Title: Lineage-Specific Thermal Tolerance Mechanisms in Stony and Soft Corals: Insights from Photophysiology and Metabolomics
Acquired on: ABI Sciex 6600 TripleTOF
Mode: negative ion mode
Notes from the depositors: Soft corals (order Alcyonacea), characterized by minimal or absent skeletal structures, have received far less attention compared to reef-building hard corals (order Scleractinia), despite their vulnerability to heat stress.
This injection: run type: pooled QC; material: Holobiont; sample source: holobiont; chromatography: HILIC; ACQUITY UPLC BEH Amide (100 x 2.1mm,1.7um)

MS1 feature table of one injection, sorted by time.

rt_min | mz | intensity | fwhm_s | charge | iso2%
0.53 | 248.068 | 1.1e7 | 3 | - | -
0.53 | 277.083 | 9.9e6 | 6 | - | -
0.53 | 647.185 | 8.9e6 | 5 | - | -
0.53 | 617.179 | 8.6e6 | 3 | - | -
0.53 | 166.070 | 7.2e6 | 6 | - | -
0.53 | 285.063 | 6.6e6 | 3 | - | -
0.53 | 617.210 | 6.4e6 | 3 | - | -
0.53 | 262.083 | 6.1e6 | 9 | - | -
0.53 | 304.094 | 5.1e6 | 4 | - | -
0.53 | 413.157 | 4.6e6 | 4 | - | -
0.53 | 244.073 | 4.3e6 | 8 | - | -
0.53 | 538.168 | 4.1e6 | 5 | - | -
0.54 | 556.255 | 1.4e7 | 3 | 1 | -
0.54 | 901.355 | 1.4e7 | 3 | - | -
0.54 | 125.991 | 1.2e7 | 3 | - | -
0.54 | 508.158 | 1.1e7 | 3 | - | -
0.54 | 408.141 | 1.1e7 | 3 | - | -
0.54 | 204.078 | 1.0e7 | 4 | - | -
0.54 | 428.244 | 9.3e6 | 5 | - | -
0.54 | 513.174 | 9.1e6 | 3 | - | -
0.54 | 572.164 | 8.8e6 | 3 | - | -
0.54 | 610.189 | 7.0e6 | 7 | - | -
0.54 | 164.035 | 6.4e6 | 16 | - | -
0.54 | 99.009 | 6.1e6 | 11 | - | -
0.54 | 409.126 | 3.0e6 | 4 | - | -
0.55 | 614.261 | 1.3e7 | 3 | 1 | -
0.55 | 79.957 | 1.1e7 | 5 | - | -
0.55 | 348.120 | 1.1e7 | 3 | - | -
0.55 | 87.009 | 7.7e6 | 6 | - | -
0.55 | 161.036 | 6.8e6 | 9 | - | -
0.55 | 260.078 | 6.4e6 | 7 | - | -
0.55 | 462.152 | 6.3e6 | 5 | - | -
0.55 | 472.234 | 6.0e6 | 3 | - | -
0.55 | 107.001 | 5.9e6 | 5 | - | -
0.55 | 366.094 | 4.5e6 | 4 | - | -
0.56 | 207.012 | 1.4e7 | 3 | - | -
0.56 | 219.041 | 1.4e7 | 3 | - | -
0.56 | 309.110 | 1.4e7 | 3 | - | -
0.56 | 501.163 | 1.3e7 | 2 | - | -
0.56 | 434.157 | 1.2e7 | 3 | - | -
0.56 | 217.062 | 1.2e7 | 4 | - | -
0.56 | 635.221 | 1.0e7 | 3 | - | -
0.56 | 850.561 | 9.7e6 | 2 | - | -
0.56 | 487.148 | 7.7e6 | 3 | - | -
0.56 | 236.056 | 6.8e6 | 3 | - | -
0.56 | 245.057 | 5.9e6 | 7 | - | -
0.56 | 232.062 | 5.7e6 | 8 | - | -
0.56 | 536.154 | 4.5e6 | 3 | - | -
0.57 | 269.078 | 1.4e7 | 3 | - | -
0.57 | 618.478 | 1.3e7 | 3 | - | -
0.57 | 276.063 | 1.1e7 | 4 | - | -
0.57 | 197.057 | 1.0e7 | 3 | - | -
0.57 | 193.038 | 9.9e6 | 3 | - | -
0.57 | 577.180 | 9.5e6 | 3 | - | -
0.57 | 112.972 | 9.5e6 | 2 | - | -
0.57 | 836.545 | 9.1e6 | 2 | - | -
0.57 | 413.120 | 9.1e6 | 5 | - | -
0.57 | 137.036 | 8.1e6 | 7 | - | -
0.57 | 697.299 | 7.5e6 | 3 | - | -
0.57 | 190.051 | 6.6e6 | 3 | - | -
0.57 | 600.244 | 6.4e6 | 4 | - | -
0.57 | 420.105 | 6.1e6 | 4 | - | -
0.57 | 518.240 | 5.9e6 | 4 | - | -
0.57 | 203.046 | 5.6e6 | 8 | - | -
0.57 | 186.971 | 5.6e6 | 4 | - | -
0.57 | 531.139 | 5.1e6 | 5 | - | -
0.57 | 432.105 | 5.1e6 | 5 | - | -
0.57 | 473.131 | 4.6e6 | 4 | - | -
0.57 | 194.997 | 4.4e6 | 6 | - | -
0.57 | 174.056 | 4.3e6 | 6 | - | -
0.57 | 258.098 | 4.2e6 | 15 | - | -
0.57 | 247.039 | 3.6e6 | 5 | - | -
0.57 | 621.205 | 3.5e6 | 4 | - | -
0.57 | 542.239 | 3.3e6 | 5 | - | -
0.57 | 381.130 | 2.6e6 | 7 | - | -
0.58 | 238.084 | 1.3e7 | 11 | - | -
0.58 | 544.255 | 9.7e6 | 7 | - | -
0.58 | 239.031 | 8.0e6 | 3 | - | -
0.58 | 514.245 | 7.7e6 | 7 | - | -
0.58 | 179.022 | 6.6e6 | 5 | - | -
0.58 | 201.067 | 6.5e6 | 3 | - | -
0.58 | 290.078 | 6.2e6 | 12 | - | -
0.58 | 328.061 | 5.5e6 | 5 | - | -
0.58 | 607.426 | 4.8e6 | 5 | - | -
0.58 | 444.239 | 4.8e6 | 4 | - | -
0.58 | 616.190 | 4.3e6 | 5 | - | -
0.59 | 379.983 | 1.1e7 | 5 | - | -
0.59 | 525.172 | 1.1e7 | 7 | - | -
0.59 | 163.015 | 6.7e6 | 8 | - | -
0.59 | 591.133 | 6.3e6 | 3 | - | -
0.61 | 781.279 | 1.0e7 | 7 | - | -
0.61 | 558.235 | 9.9e6 | 9 | - | -
0.61 | 196.910 | 5.6e6 | 3 | - | -
0.61 | 795.294 | 2.9e6 | 3 | - | -
0.62 | 445.309 | 8.5e6 | 4 | - | -
0.62 | 174.020 | 7.5e6 | 9 | - | -
0.62 | 821.543 | 7.2e6 | 5 | - | -
0.62 | 775.540 | 7.2e6 | 3 | - | -
0.62 | 841.512 | 3.8e6 | 3 | - | -
0.62 | 259.073 | 2.4e6 | 7 | - | -
0.63 | 256.046 | 1.1e7 | 5 | - | -
0.63 | 236.990 | 1.0e7 | 5 | - | -
0.63 | 437.120 | 7.1e6 | 7 | - | -
0.63 | 937.514 | 5.6e6 | 5 | 1 | -
0.63 | 118.030 | 5.1e6 | 13 | - | -
0.63 | 292.124 | 4.5e6 | 3 | - | -
0.63 | 212.064 | 4.3e6 | 4 | - | -
0.63 | 395.110 | 4.1e6 | 9 | - | -
0.63 | 200.056 | 3.8e6 | 10 | - | -
0.63 | 242.059 | 3.4e6 | 5 | - | -
0.63 | 195.078 | 3.2e6 | 7 | - | -
0.64 | 249.052 | 1.4e7 | 7 | - | -
0.64 | 525.083 | 1.1e7 | 4 | - | -
0.64 | 815.498 | 1.1e7 | 4 | - | -
0.64 | 865.515 | 1.0e7 | 3 | 1 | -
0.64 | 199.073 | 8.6e6 | 5 | - | -
0.64 | 413.163 | 8.2e6 | 5 | - | -
0.64 | 244.083 | 6.6e6 | 7 | - | -
0.64 | 767.263 | 6.0e6 | 5 | - | -
0.64 | 464.132 | 4.7e6 | 7 | - | -
0.64 | 642.215 | 3.4e6 | 5 | - | -
0.64 | 453.152 | 2.5e6 | 5 | - | -
0.65 | 429.278 | 1.4e7 | 3 | - | -
0.65 | 317.089 | 1.4e7 | 3 | - | -
0.65 | 203.083 | 1.4e7 | 5 | - | -
0.65 | 464.168 | 1.3e7 | 5 | - | -
0.65 | 271.047 | 1.2e7 | 3 | - | -
0.65 | 171.066 | 1.2e7 | 5 | - | -
0.65 | 125.024 | 1.2e7 | 14 | - | -
0.65 | 510.173 | 1.1e7 | 4 | 1 | -
0.65 | 171.012 | 1.1e7 | 4 | - | -
0.65 | 147.020 | 1.1e7 | 11 | - | -
0.65 | 386.109 | 1.1e7 | 5 | - | -
0.65 | 351.221 | 1.0e7 | 3 | - | -
0.65 | 274.093 | 1.0e7 | 5 | - | -
0.65 | 505.339 | 1.0e7 | 3 | - | -
0.65 | 295.130 | 1.0e7 | 8 | - | -
0.65 | 434.259 | 9.6e6 | 3 | - | -
0.65 | 539.289 | 9.5e6 | 3 | - | -
0.65 | 295.301 | 8.3e6 | 4 | - | -
0.65 | 392.147 | 7.9e6 | 5 | - | -
0.65 | 337.206 | 7.1e6 | 3 | - | -
0.65 | 235.137 | 7.1e6 | 4 | - | -
0.65 | 188.047 | 7.0e6 | 5 | - | -
0.65 | 248.080 | 6.6e6 | 2 | - | -
0.65 | 817.512 | 6.6e6 | 4 | - | -
0.65 | 171.041 | 6.6e6 | 7 | - | -
0.65 | 547.351 | 6.1e6 | 3 | - | -
0.65 | 539.098 | 5.5e6 | 5 | - | -
0.65 | 308.125 | 5.4e6 | 5 | - | -
0.65 | 208.062 | 5.0e6 | 8 | - | -
0.65 | 370.114 | 5.0e6 | 5 | - | -
0.65 | 338.055 | 4.8e6 | 7 | - | -
0.65 | 299.079 | 4.2e6 | 6 | - | -
0.65 | 381.094 | 4.1e6 | 4 | - | -
0.65 | 245.067 | 3.8e6 | 5 | - | -
0.65 | 530.239 | 3.2e6 | 6 | - | -
0.65 | 225.052 | 2.6e6 | 10 | - | -
0.66 | 603.342 | 1.4e7 | 3 | - | -
0.66 | 278.221 | 9.6e6 | 3 | - | -
0.66 | 365.270 | 9.3e6 | 3 | - | -
0.66 | 333.207 | 8.5e6 | 3 | - | -
0.66 | 393.301 | 8.4e6 | 3 | - | -
0.66 | 413.291 | 7.3e6 | 3 | - | -
0.66 | 696.509 | 6.7e6 | 3 | - | -
0.66 | 111.009 | 6.6e6 | 9 | - | -
0.66 | 299.089 | 6.6e6 | 5 | - | -
0.66 | 480.380 | 6.5e6 | 3 | - | -
0.66 | 325.104 | 6.3e6 | 5 | - | -
0.66 | 225.186 | 6.3e6 | 3 | - | -
0.66 | 839.498 | 6.0e6 | 6 | - | -
0.66 | 329.249 | 5.6e6 | 6 | - | -
0.66 | 414.229 | 5.6e6 | 4 | - | -
0.66 | 453.370 | 4.9e6 | 3 | - | -
0.66 | 185.046 | 4.8e6 | 6 | - | -
0.66 | 268.083 | 4.8e6 | 4 | - | -
0.66 | 282.062 | 4.6e6 | 8 | - | -
0.66 | 285.117 | 4.0e6 | 5 | - | -
0.66 | 794.517 | 3.8e6 | 3 | - | -
0.66 | 196.025 | 3.5e6 | 8 | - | -
0.66 | 252.088 | 2.4e6 | 16 | - | -
0.67 | 680.514 | 1.1e7 | 3 | 1 | -
0.67 | 180.981 | 5.5e6 | 6 | - | -
0.68 | 148.041 | 7.9e6 | 5 | - | -
0.68 | 165.092 | 7.9e6 | 11 | - | -
0.68 | 87.020 | 7.4e6 | 11 | - | -
0.68 | 91.030 | 7.2e6 | 11 | - | -
0.68 | 99.020 | 6.6e6 | 11 | - | -
0.68 | 135.020 | 5.9e6 | 16 | - | -
0.68 | 139.059 | 4.3e6 | 7 | - | -
0.68 | 487.254 | 4.2e6 | 3 | - | -
0.68 | 321.109 | 4.1e6 | 8 | - | -
0.69 | 313.014 | 1.2e7 | 4 | - | -
0.69 | 196.911 | 1.1e7 | 3 | - | -
0.69 | 750.553 | 8.6e6 | 3 | 1 | -
0.69 | 269.024 | 8.4e6 | 5 | - | -
0.69 | 106.041 | 5.2e6 | 12 | - | -
0.69 | 393.130 | 4.7e6 | 3 | - | -
0.69 | 79.030 | 4.6e6 | 12 | - | -
0.69 | 215.002 | 4.5e6 | 16 | - | -
0.69 | 736.538 | 4.4e6 | 3 | - | -
0.69 | 240.051 | 3.9e6 | 12 | - | -
0.69 | 208.026 | 2.5e6 | 7 | - | -
0.70 | 155.035 | 1.4e7 | 9 | - | -
0.70 | 201.041 | 1.2e7 | 7 | - | -
0.70 | 236.024 | 5.0e6 | 9 | - | -
0.70 | 82.030 | 3.4e6 | 11 | - | -
0.70 | 120.020 | 1.4e6 | 14 | - | -
0.72 | 128.968 | 7.9e6 | 4 | - | -
0.72 | 253.029 | 4.4e6 | 5 | - | -
0.73 | 183.030 | 5.9e6 | 7 | - | -
0.73 | 75.009 | 2.3e6 | 10 | - | -
0.73 | 225.077 | 2.3e6 | 7 | - | -
0.73 | 112.999 | 1.8e6 | 11 | - | -
0.74 | 122.976 | 8.7e6 | 5 | - | -
0.74 | 258.050 | 3.9e6 | 5 | - | -
0.74 | 241.072 | 2.7e6 | 6 | - | -
0.74 | 133.992 | 2.3e6 | 5 | - | -
0.74 | 297.280 | 2.3e6 | 3 | - | -
0.74 | 85.006 | 2.3e6 | 5 | - | -
0.74 | 294.063 | 2.2e6 | 6 | - | -
0.74 | 114.934 | 2.0e6 | 11 | - | -
0.74 | 161.011 | 1.9e6 | 10 | - | -
0.74 | 157.051 | 1.8e6 | 11 | - | -
0.74 | 76.019 | 1.7e6 | 7 | - | -
0.75 | 546.112 | 7.7e6 | 5 | - | -
0.75 | 129.056 | 6.7e6 | 12 | - | -
0.75 | 106.005 | 5.1e6 | 28 | - | -
0.75 | 212.064 | 4.8e6 | 4 | - | -
0.75 | 125.012 | 3.3e6 | 8 | - | -
0.75 | 187.025 | 2.4e6 | 9 | - | -
0.75 | 380.985 | 2.2e6 | 5 | - | -
0.75 | 308.125 | 2.1e6 | 3 | - | -
0.75 | 257.227 | 1.9e6 | 4 | - | -
0.76 | 547.107 | 1.3e7 | 8 | - | -
0.76 | 285.073 | 8.5e6 | 12 | - | -
0.76 | 248.080 | 7.3e6 | 11 | - | -
0.76 | 148.004 | 5.9e6 | 8 | - | -
0.76 | 370.115 | 5.9e6 | 3 | - | -
0.76 | 267.233 | 5.7e6 | 5 | - | -
0.76 | 269.249 | 5.0e6 | 3 | - | -
0.76 | 121.017 | 4.4e6 | 13 | - | -
0.76 | 283.003 | 2.7e6 | 5 | - | -
0.76 | 245.013 | 2.3e6 | 11 | - | -
0.76 | 198.006 | 2.3e6 | 12 | - | -
0.76 | 78.035 | 2.0e6 | 5 | - | -
0.77 | 386.110 | 8.9e6 | 5 | - | -
0.77 | 100.999 | 5.0e6 | 12 | - | -
0.77 | 151.060 | 3.8e6 | 9 | - | -
0.77 | 589.216 | 3.7e6 | 3 | - | -
0.77 | 449.087 | 2.6e6 | 5 | - | -
0.77 | 380.110 | 2.6e6 | 3 | - | -
0.77 | 191.083 | 2.2e6 | 12 | - | -
0.78 | 221.057 | 1.3e7 | 8 | - | -
0.78 | 168.030 | 1.2e7 | 10 | - | -
0.78 | 103.015 | 1.1e7 | 11 | - | -
0.78 | 148.924 | 1.0e7 | 6 | - | -
0.78 | 141.019 | 8.0e6 | 14 | - | -
0.78 | 392.146 | 5.1e6 | 5 | - | -
0.78 | 200.020 | 5.0e6 | 6 | - | -
0.78 | 1069.557 | 5.0e6 | 5 | 1 | -
0.78 | 411.311 | 4.7e6 | 4 | - | -
0.78 | 89.015 | 4.1e6 | 14 | - | -
0.78 | 117.929 | 3.5e6 | 13 | - | -
0.78 | 414.229 | 3.5e6 | 3 | - | -
0.78 | 494.117 | 3.5e6 | 5 | - | -
0.78 | 205.160 | 2.4e6 | 5 | - | -
0.78 | 223.036 | 2.2e6 | 6 | - | -
0.78 | 149.012 | 2.1e6 | 9 | - | -
0.78 | 269.212 | 1.7e6 | 5 | - | -
0.78 | 139.023 | 1.7e6 | 5 | - | -
0.78 | 158.047 | 1.6e6 | 5 | - | -
0.78 | 173.046 | 1.4e6 | 5 | - | -
0.79 | 143.035 | 1.2e7 | 7 | - | -
0.79 | 150.922 | 1.1e7 | 6 | - | -
0.79 | 115.040 | 3.6e6 | 9 | - | -
0.79 | 110.036 | 3.5e6 | 11 | - | -
0.79 | 265.047 | 3.3e6 | 8 | - | -
0.79 | 239.202 | 3.2e6 | 3 | - | -
0.79 | 445.309 | 3.0e6 | 5 | - | -
0.79 | 171.030 | 2.9e6 | 9 | - | -
0.79 | 299.202 | 2.6e6 | 3 | - | -
0.79 | 260.078 | 2.5e6 | 5 | - | -
0.79 | 161.036 | 2.5e6 | 11 | - | -
0.79 | 222.041 | 2.4e6 | 9 | - | -
0.79 | 321.109 | 2.4e6 | 5 | - | -
0.79 | 415.180 | 1.5e6 | 5 | - | -
0.79 | 181.015 | 1.5e6 | 9 | - | -
0.79 | 232.073 | 1.4e6 | 4 | - | -
0.80 | 464.168 | 1.2e7 | 5 | 1 | -
0.80 | 326.063 | 8.8e6 | 5 | - | -
0.80 | 196.061 | 8.0e6 | 9 | - | -
0.80 | 596.210 | 2.7e6 | 4 | - | -
0.80 | 997.557 | 2.6e6 | 6 | - | -
0.80 | 276.047 | 2.5e6 | 5 | - | -
0.80 | 115.030 | 2.5e6 | 8 | - | -
0.80 | 181.062 | 2.2e6 | 9 | - | -
0.80 | 181.038 | 2.0e6 | 4 | - | -
0.80 | 453.370 | 1.6e6 | 4 | - | -
0.80 | 307.192 | 1.5e6 | 5 | - | -
0.80 | 94.005 | 1.5e6 | 6 | - | -
0.80 | 267.197 | 1.3e6 | 5 | - | -
0.80 | 137.024 | 1.3e6 | 6 | - | -
0.81 | 93.009 | 8.6e6 | 13 | - | -
0.81 | 265.083 | 6.6e6 | 5 | - | -
0.81 | 247.170 | 4.7e6 | 3 | - | -
0.81 | 196.038 | 4.7e6 | 7 | - | -
0.81 | 841.514 | 4.5e6 | 5 | 1 | -
0.81 | 310.068 | 4.0e6 | 5 | - | -
0.81 | 533.092 | 3.9e6 | 6 | - | -
0.81 | 810.479 | 3.3e6 | 4 | - | -
0.81 | 83.014 | 3.1e6 | 5 | - | -
0.81 | 266.042 | 2.4e6 | 7 | - | -
0.81 | 309.207 | 2.4e6 | 5 | - | -
0.81 | 345.243 | 2.0e6 | 3 | - | -
0.81 | 231.087 | 1.7e6 | 7 | - | -
0.82 | 207.045 | 1.3e7 | 6 | - | -
0.82 | 296.078 | 1.2e7 | 5 | 1 | -
0.82 | 142.051 | 9.5e6 | 6 | - | -
0.82 | 429.277 | 5.7e6 | 5 | - | -
0.82 | 261.062 | 5.3e6 | 6 | - | -
0.82 | 139.051 | 4.1e6 | 6 | - | -
0.82 | 375.291 | 3.8e6 | 3 | - | -
0.82 | 373.275 | 3.6e6 | 3 | - | -
0.82 | 71.014 | 2.9e6 | 11 | - | -
0.82 | 829.513 | 2.9e6 | 3 | - | -
0.82 | 283.057 | 2.1e6 | 5 | - | -
0.82 | 452.131 | 2.0e6 | 7 | - | -
0.82 | 109.030 | 2.0e6 | 9 | - | -
0.82 | 334.105 | 1.9e6 | 5 | - | -
0.82 | 309.109 | 1.8e6 | 20 | - | -
0.82 | 281.285 | 1.8e6 | 6 | - | -
0.82 | 427.262 | 1.7e6 | 3 | - | -
0.82 | 328.104 | 1.0e6 | 4 | - | -
0.84 | 135.012 | 1.1e7 | 9 | 1 | -
0.84 | 113.024 | 8.4e6 | 7 | - | -
0.84 | 503.188 | 6.9e6 | 4 | 1 | -
0.84 | 109.004 | 6.7e6 | 115 | - | -
0.84 | 153.031 | 3.6e6 | 9 | - | -
0.84 | 839.499 | 3.1e6 | 7 | - | -
0.84 | 439.180 | 2.4e6 | 4 | - | -
0.84 | 100.816 | 2.1e6 | 3 | - | -
0.84 | 161.046 | 2.0e6 | 7 | - | -
0.84 | 80.014 | 1.7e6 | 3 | - | -
0.84 | 129.970 | 1.6e6 | 72 | - | -
0.84 | 892.312 | 1.3e6 | 3 | - | -
0.84 | 592.326 | 1.3e6 | 3 | - | -
0.85 | 392.248 | 9.5e6 | 6 | 1 | -
0.85 | 229.196 | 9.5e6 | 3 | - | -
0.85 | 184.025 | 8.4e6 | 7 | - | -
0.85 | 441.322 | 7.6e6 | 3 | - | -
0.85 | 418.263 | 5.9e6 | 5 | - | -
0.85 | 401.247 | 5.5e6 | 5 | - | -
0.85 | 315.197 | 5.3e6 | 3 | - | -
0.85 | 333.207 | 5.2e6 | 7 | - | -
0.85 | 121.004 | 3.5e6 | 76 | - | -
0.85 | 226.019 | 2.7e6 | 9 | - | -
0.85 | 477.127 | 2.5e6 | 11 | - | -
0.85 | 108.977 | 2.5e6 | 9 | - | -
0.85 | 282.062 | 2.1e6 | 7 | - | -
0.85 | 437.120 | 2.0e6 | 10 | - | -
0.85 | 635.309 | 1.9e6 | 5 | - | -
0.85 | 223.049 | 1.7e6 | 4 | - | -
0.85 | 631.337 | 1.6e6 | 4 | - | -
0.85 | 737.453 | 1.5e6 | 5 | - | -
0.85 | 464.131 | 1.2e6 | 8 | - | -
0.86 | 375.231 | 9.1e6 | 4 | 1 | -
0.86 | 601.326 | 4.8e6 | 4 | - | -
0.86 | 485.142 | 2.2e6 | 18 | - | -
0.86 | 203.046 | 2.2e6 | 9 | - | -
0.86 | 452.255 | 1.6e6 | 5 | - | -
0.87 | 413.164 | 5.8e6 | 12 | - | -
0.88 | 507.169 | 1.6e6 | 3 | - | -
0.89 | 338.055 | 5.3e6 | 12 | - | -
0.89 | 413.291 | 4.2e6 | 6 | - | -
0.89 | 483.189 | 4.0e6 | 4 | - | -
0.89 | 142.917 | 3.7e6 | 9 | - | -
0.89 | 485.186 | 3.0e6 | 4 | - | -
0.89 | 419.046 | 2.2e6 | 5 | - | -
0.89 | 505.171 | 2.0e6 | 3 | - | -
0.89 | 847.398 | 1.1e6 | 7 | - | -
0.90 | 271.047 | 3.2e6 | 9 | - | -
0.90 | 378.013 | 1.8e6 | 3 | - | -
0.90 | 136.999 | 1.2e6 | 4 | - | -
0.91 | 158.845 | 1.3e7 | 5 | - | -
0.91 | 493.065 | 5.2e6 | 7 | - | -
0.91 | 140.919 | 3.8e6 | 9 | - | -
0.91 | 179.868 | 3.7e6 | 5 | - | -
0.91 | 421.044 | 2.4e6 | 3 | - | -
0.91 | 365.018 | 2.1e6 | 5 | - | -
0.91 | 653.346 | 1.8e6 | 5 | - | -
0.91 | 322.988 | 1.5e6 | 5 | - | -
0.91 | 158.047 | 1.1e6 | 5 | - | -
0.92 | 162.841 | 1.4e7 | 6 | - | -
0.92 | 269.981 | 1.4e7 | 11 | 1 | -
0.92 | 182.825 | 1.2e7 | 8 | - | -
0.92 | 317.089 | 6.8e6 | 7 | - | -
0.92 | 184.823 | 6.1e6 | 7 | - | -
0.92 | 177.870 | 6.0e6 | 5 | - | -
0.92 | 243.766 | 5.7e6 | 7 | - | -
